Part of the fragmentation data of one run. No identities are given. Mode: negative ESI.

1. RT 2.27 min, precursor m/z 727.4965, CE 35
msms = {295.228: 100, 727.500: 76, 297.244: 55, 112.985: 37, 209.117: 32, 151.824: 24, 158.976: 24, 255.233: 23, 710.587: 21, 657.254: 20}

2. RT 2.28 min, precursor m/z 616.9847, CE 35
msms = {480.296: 100, 570.346: 55, 481.299: 27, 571.347: 24, 462.285: 23, 375.238: 15, 553.334: 10, 549.737: 8, 322.696: 7, 298.233: 7, 213.235: 7, 195.810: 6, 257.090: 6}

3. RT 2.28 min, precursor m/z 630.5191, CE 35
msms = {299.257: 100, 158.975: 30, 297.242: 23, 100.933: 18, 253.253: 17, 135.133: 16, 132.042: 15, 570.322: 13, 209.103: 13, 419.186: 13, 141.002: 12, 106.944: 12, 228.189: 12, 138.951: 12, 181.140: 12}

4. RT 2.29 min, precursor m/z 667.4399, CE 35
msms = {255.232: 100, 125.097: 45, 393.825: 33, 187.097: 31, 639.730: 29, 191.953: 26, 251.140: 25, 400.483: 25, 150.988: 24, 98.994: 23}

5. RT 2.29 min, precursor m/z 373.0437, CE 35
msms = {327.289: 100, 106.925: 40, 106.921: 37, 104.040: 35, 79.887: 34, 128.169: 32, 79.962: 32, 114.036: 30}

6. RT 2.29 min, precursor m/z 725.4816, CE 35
msms = {725.488: 100, 295.228: 20, 455.943: 15, 255.232: 15, 257.155: 14, 182.035: 13, 202.252: 13, 275.082: 13, 158.121: 13, 162.927: 12}

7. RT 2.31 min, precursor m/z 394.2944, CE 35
msms = {173.404: 100, 124.740: 16, 109.487: 16, 149.652: 14, 137.621: 14, 361.601: 14, 86.710: 13, 70.944: 13, 107.442: 13, 156.444: 13, 288.534: 13, 252.154: 12, 67.580: 12, 240.741: 11}

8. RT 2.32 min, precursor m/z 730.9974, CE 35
msms = {134.988: 100, 462.287: 68, 684.435: 66, 594.385: 49, 552.337: 36, 170.971: 23, 100.933: 19, 473.144: 18, 606.815: 17, 604.099: 17, 593.298: 16, 89.015: 16, 297.242: 16, 640.728: 16, 543.810: 16, 278.865: 15, 89.054: 14}

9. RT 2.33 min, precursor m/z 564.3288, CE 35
msms = {279.232: 100, 504.308: 98, 461.280: 16, 199.999: 15, 345.895: 15, 198.189: 14}

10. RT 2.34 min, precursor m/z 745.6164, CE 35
msms = {299.258: 100, 297.242: 42, 677.424: 28, 684.020: 22, 693.909: 21, 733.266: 19, 569.395: 18, 171.101: 18, 225.089: 18, 224.878: 17, 112.985: 16, 175.824: 15, 156.165: 15, 125.948: 14, 143.849: 14, 114.870: 12, 129.153: 12, 106.927: 11, 101.927: 10, 101.938: 10}

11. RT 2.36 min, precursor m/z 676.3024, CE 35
msms = {112.985: 100, 180.972: 18, 381.765: 14, 217.923: 13, 429.686: 13, 442.089: 12, 167.161: 12, 345.977: 11, 630.317: 11, 211.912: 11, 253.296: 11, 447.893: 10, 135.108: 10}

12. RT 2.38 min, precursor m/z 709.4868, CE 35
msms = {709.491: 100, 281.249: 24, 155.108: 14, 171.103: 12, 694.460: 9, 459.477: 8, 555.387: 8, 106.911: 8, 255.234: 8, 445.243: 7, 460.113: 7, 149.996: 7, 164.140: 7, 190.069: 7, 131.033: 6}

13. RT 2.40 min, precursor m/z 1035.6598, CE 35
msms = {480.308: 100, 255.232: 87, 540.330: 20, 318.827: 15, 894.496: 15, 168.900: 14, 189.199: 14, 223.050: 14, 136.009: 11, 128.149: 11}

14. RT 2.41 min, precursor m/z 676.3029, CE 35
msms = {112.985: 100, 180.972: 14, 255.232: 7, 581.418: 4, 418.474: 4, 515.691: 4}

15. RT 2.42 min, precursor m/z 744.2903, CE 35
msms = {112.985: 100, 248.959: 23, 145.070: 10, 450.771: 10, 254.843: 9, 256.735: 8, 617.271: 8, 215.893: 8, 106.945: 7, 130.153: 7, 151.134: 6, 101.954: 5}

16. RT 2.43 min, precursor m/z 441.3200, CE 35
msms = {255.232: 100, 102.055: 48, 110.975: 42, 362.998: 33, 88.899: 30, 171.843: 28, 198.767: 28, 79.967: 27, 169.045: 26}

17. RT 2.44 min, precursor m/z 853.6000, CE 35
msms = {853.600: 100, 255.231: 16, 125.097: 5, 185.117: 4, 167.107: 4, 484.110: 4, 281.246: 4, 509.758: 4, 611.750: 3, 688.177: 3, 171.102: 3, 190.138: 3, 592.785: 3, 139.112: 3, 640.484: 3, 248.173: 3, 214.982: 3, 217.943: 3, 182.104: 3, 106.865: 3, 141.918: 2}

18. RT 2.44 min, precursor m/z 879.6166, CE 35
msms = {879.615: 100, 281.247: 23, 185.117: 11, 329.231: 6, 167.107: 5, 196.027: 5, 171.102: 5, 722.949: 4, 255.232: 4, 799.447: 4, 139.112: 4, 244.815: 3, 157.068: 3, 174.118: 3}

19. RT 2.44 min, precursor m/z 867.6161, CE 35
msms = {867.617: 100, 255.232: 10, 281.247: 7, 155.107: 6, 555.389: 5, 171.102: 4, 329.231: 4, 457.811: 3, 302.210: 3, 211.133: 3, 194.046: 2, 125.096: 2, 121.943: 2, 94.098: 2, 114.928: 2, 94.026: 1}

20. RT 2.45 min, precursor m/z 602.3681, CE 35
msms = {303.231: 100, 176.916: 18, 341.040: 17, 369.195: 17, 102.109: 16, 503.006: 16, 169.121: 16, 180.806: 15, 275.780: 15, 198.107: 15, 278.158: 14}

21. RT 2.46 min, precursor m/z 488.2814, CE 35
msms = {303.231: 100, 106.964: 10, 423.359: 10, 120.932: 8}

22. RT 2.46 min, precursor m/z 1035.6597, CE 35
msms = {480.308: 100, 255.231: 37, 476.753: 36, 552.244: 31, 361.735: 29, 429.735: 27, 468.786: 27, 180.866: 26, 666.951: 26, 299.133: 25, 310.244: 24, 182.206: 23, 142.997: 22, 112.935: 17}

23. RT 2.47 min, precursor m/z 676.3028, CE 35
msms = {112.985: 100, 180.972: 16, 630.308: 7, 557.533: 7, 221.092: 6, 192.141: 6, 86.887: 5}

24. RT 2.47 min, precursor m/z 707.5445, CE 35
msms = {303.233: 100, 294.223: 15, 119.980: 13, 370.694: 13, 86.123: 12, 374.693: 12, 128.994: 12, 142.142: 12, 245.211: 12, 175.786: 12, 91.040: 11, 150.022: 11}

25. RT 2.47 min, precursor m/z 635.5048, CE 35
msms = {303.231: 100, 112.985: 16}

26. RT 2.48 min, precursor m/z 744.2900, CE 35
msms = {112.985: 100, 248.959: 36, 315.356: 28, 665.784: 28, 173.826: 24, 264.211: 24, 192.089: 23, 225.232: 23, 149.894: 22, 185.204: 21, 137.114: 19, 124.929: 18, 129.867: 17, 127.985: 17, 124.834: 16}

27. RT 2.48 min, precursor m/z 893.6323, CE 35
msms = {893.629: 100, 281.247: 23, 225.112: 8, 329.234: 6, 125.096: 6, 622.105: 6, 698.818: 6, 583.068: 5, 171.102: 5, 287.804: 5, 487.845: 5, 388.701: 5, 312.887: 5, 240.811: 5, 231.128: 5, 169.806: 4, 106.927: 3, 99.007: 3}

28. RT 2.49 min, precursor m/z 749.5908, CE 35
msms = {303.231: 100, 703.468: 12, 281.246: 11, 543.420: 11, 259.242: 11, 481.495: 9, 385.852: 9, 550.006: 9, 634.186: 9, 377.207: 8, 227.802: 8, 135.161: 6, 99.949: 6, 113.978: 6, 110.006: 6}

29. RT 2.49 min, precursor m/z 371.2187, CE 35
msms = {303.231: 100, 371.219: 36, 348.358: 30, 76.871: 29, 155.004: 29, 151.117: 27, 337.813: 27, 78.112: 26}

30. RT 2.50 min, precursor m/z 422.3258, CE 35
msms = {244.009: 100, 225.998: 34, 376.105: 28, 200.835: 21, 89.024: 21, 177.927: 20, 337.912: 18, 349.685: 16}

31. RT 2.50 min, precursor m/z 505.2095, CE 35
msms = {441.194: 100, 459.203: 7}

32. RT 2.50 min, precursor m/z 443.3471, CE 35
msms = {255.232: 100, 102.956: 60, 293.765: 31, 135.150: 30, 110.096: 29}

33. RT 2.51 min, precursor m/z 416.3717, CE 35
msms = {84.009: 100, 106.957: 18, 112.130: 18, 106.961: 17, 376.925: 16, 179.989: 15, 106.952: 15, 96.959: 14, 81.881: 14}

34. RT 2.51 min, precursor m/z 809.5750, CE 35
msms = {809.574: 100, 125.096: 18, 253.216: 15, 187.096: 12, 329.231: 10, 497.346: 5, 573.361: 5, 261.133: 5, 243.122: 3, 89.955: 2, 412.482: 2, 763.420: 2, 285.751: 2, 255.232: 2, 619.908: 2, 574.892: 2, 190.947: 2, 227.812: 2, 97.065: 2, 175.977: 1, 154.992: 1, 89.952: 1}

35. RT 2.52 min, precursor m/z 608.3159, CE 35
msms = {112.985: 100, 106.919: 34, 472.182: 33, 395.000: 32, 430.132: 28, 374.814: 27, 225.747: 27, 184.871: 27, 407.698: 25, 384.988: 25, 232.853: 24, 194.908: 23}

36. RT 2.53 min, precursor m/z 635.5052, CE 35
msms = {303.232: 100, 112.985: 27, 591.141: 9, 160.879: 9}

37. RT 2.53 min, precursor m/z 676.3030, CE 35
msms = {112.985: 100, 630.310: 33, 634.464: 30, 240.215: 26, 291.790: 26, 201.100: 26, 300.264: 26, 318.919: 25, 112.974: 24}

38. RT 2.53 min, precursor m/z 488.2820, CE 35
msms = {303.231: 100, 77.997: 72, 176.896: 71, 220.853: 69, 437.964: 67, 314.364: 62, 145.105: 55}

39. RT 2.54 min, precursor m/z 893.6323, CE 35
msms = {893.630: 100, 281.247: 17, 225.112: 10, 243.123: 8, 257.840: 5, 206.766: 5, 125.096: 5, 184.839: 5, 219.085: 4, 147.973: 4, 143.120: 4, 130.955: 4, 99.008: 4, 134.871: 3}

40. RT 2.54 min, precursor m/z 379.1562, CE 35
msms = {379.157: 100, 174.955: 74, 116.928: 46, 146.960: 30, 99.925: 19, 279.232: 14, 242.942: 13, 100.933: 9, 84.938: 8, 175.997: 6, 234.271: 6, 152.073: 6, 322.351: 5, 222.912: 5, 309.209: 5, 252.907: 5, 223.876: 4}

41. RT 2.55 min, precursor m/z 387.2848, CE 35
msms = {341.304: 100, 268.828: 13, 376.121: 13, 239.817: 12, 152.021: 11, 94.065: 11}

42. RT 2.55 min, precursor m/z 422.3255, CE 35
msms = {244.009: 100, 358.284: 29, 226.000: 27, 110.000: 20, 262.018: 20, 331.077: 20, 182.156: 19, 78.871: 19, 298.793: 18, 350.667: 18, 84.027: 17, 300.046: 17, 159.185: 16}

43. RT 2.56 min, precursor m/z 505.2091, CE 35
msms = {441.193: 100, 106.945: 20, 72.914: 20, 153.822: 20, 97.887: 18, 471.468: 18, 304.012: 18}

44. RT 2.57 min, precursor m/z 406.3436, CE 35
msms = {332.269: 100, 80.965: 65, 316.130: 47, 114.140: 41, 180.110: 40, 205.952: 40}

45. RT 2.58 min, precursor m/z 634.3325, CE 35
msms = {112.985: 100, 283.263: 100, 348.822: 66, 255.836: 57, 149.889: 56, 383.186: 56, 405.724: 56, 128.878: 56, 103.931: 56, 78.872: 54, 387.278: 53, 177.027: 51}

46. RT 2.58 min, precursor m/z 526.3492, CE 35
msms = {466.328: 100, 282.250: 30, 125.096: 26, 187.096: 16, 281.247: 16, 261.133: 10, 377.244: 7, 126.100: 7, 188.100: 7, 262.136: 6, 78.958: 5, 168.042: 5, 244.126: 4, 243.122: 4}

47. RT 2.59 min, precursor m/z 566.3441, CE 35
msms = {281.247: 100, 506.323: 88, 224.067: 8, 106.962: 5, 85.925: 4, 447.100: 4}

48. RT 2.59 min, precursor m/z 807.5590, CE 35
msms = {807.562: 100, 125.096: 47, 761.420: 30, 789.548: 27, 629.324: 20, 629.518: 17, 253.216: 16, 255.232: 14, 650.172: 13, 295.227: 12, 325.823: 12, 279.331: 12, 370.199: 11, 310.810: 11, 281.247: 10, 285.270: 10, 336.301: 10, 100.933: 8}

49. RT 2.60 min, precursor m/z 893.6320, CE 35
msms = {893.630: 100, 281.247: 16, 225.112: 12, 538.697: 7, 509.909: 7, 557.165: 7, 728.829: 6, 644.149: 6, 624.832: 6, 329.232: 5, 157.897: 5, 214.022: 5, 154.956: 5, 222.947: 5, 129.020: 4, 106.917: 4, 94.864: 3}

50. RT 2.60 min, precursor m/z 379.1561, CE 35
msms = {379.157: 100, 174.955: 90, 116.928: 39, 146.960: 33, 242.942: 18, 99.925: 15, 115.920: 10, 100.933: 7, 279.044: 6, 282.136: 5, 177.026: 5, 166.071: 5, 78.110: 5, 260.224: 5, 319.010: 5, 114.009: 4}

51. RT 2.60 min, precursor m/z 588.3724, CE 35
msms = {552.463: 100, 175.976: 98, 461.083: 91, 139.983: 90, 238.278: 88, 88.090: 86, 198.764: 82, 293.694: 82, 362.753: 80, 194.058: 79, 359.861: 78, 191.154: 78}

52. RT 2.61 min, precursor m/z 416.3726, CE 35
msms = {370.295: 100, 84.009: 78, 388.241: 21, 265.907: 21, 283.192: 20, 138.983: 18, 65.038: 18, 198.874: 18}

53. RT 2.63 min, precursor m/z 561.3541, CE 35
msms = {525.378: 100, 281.247: 41, 112.985: 23, 125.096: 23, 383.121: 14, 261.133: 14, 264.223: 13, 452.183: 13, 243.123: 13, 523.240: 12, 334.176: 12, 365.034: 12, 160.804: 12, 288.114: 12, 312.815: 12, 280.890: 11, 168.923: 11, 75.110: 11}

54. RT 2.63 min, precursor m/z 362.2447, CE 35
msms = {61.988: 100, 176.951: 53, 251.027: 49, 145.917: 49, 275.194: 49, 282.977: 47, 273.050: 47, 212.960: 46, 76.108: 44, 212.115: 44, 238.280: 44, 203.974: 43, 143.032: 43, 261.156: 42}

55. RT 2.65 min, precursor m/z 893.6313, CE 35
msms = {893.630: 100, 281.247: 15, 184.029: 11, 186.971: 10, 155.145: 10, 148.972: 9, 112.985: 9, 133.082: 9, 115.046: 7, 94.067: 6}

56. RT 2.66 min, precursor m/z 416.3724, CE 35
msms = {370.295: 100, 84.008: 80, 227.767: 32, 283.995: 29}

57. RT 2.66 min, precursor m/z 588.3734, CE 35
msms = {209.115: 100, 534.409: 92, 364.151: 91, 226.930: 89, 250.109: 88, 189.994: 83, 184.819: 75}

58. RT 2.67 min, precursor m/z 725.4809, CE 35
msms = {293.213: 100, 279.233: 40, 309.207: 37, 532.745: 30, 377.746: 28, 167.058: 27, 366.653: 26, 260.061: 25, 255.233: 23, 159.135: 22}

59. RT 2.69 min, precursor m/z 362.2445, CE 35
msms = {61.988: 100, 123.119: 42, 218.138: 39, 106.996: 37, 149.875: 37}

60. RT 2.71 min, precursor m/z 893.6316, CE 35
msms = {893.623: 100, 281.247: 47, 603.958: 27, 594.609: 23, 793.433: 22, 552.640: 20, 465.516: 19, 293.984: 17, 274.808: 17, 141.814: 16, 178.893: 13, 101.127: 10, 100.933: 9}

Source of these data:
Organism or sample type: Homo sapiens
Acquired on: Obitrap ID-X Tribrid
Run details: time: 2-10 days (fresh, pre-placement); material: tibial bone; decomposition stage: Fresh; method: HILIC, negative ESI, metabolomics; clinical group: deceased body donor
Study: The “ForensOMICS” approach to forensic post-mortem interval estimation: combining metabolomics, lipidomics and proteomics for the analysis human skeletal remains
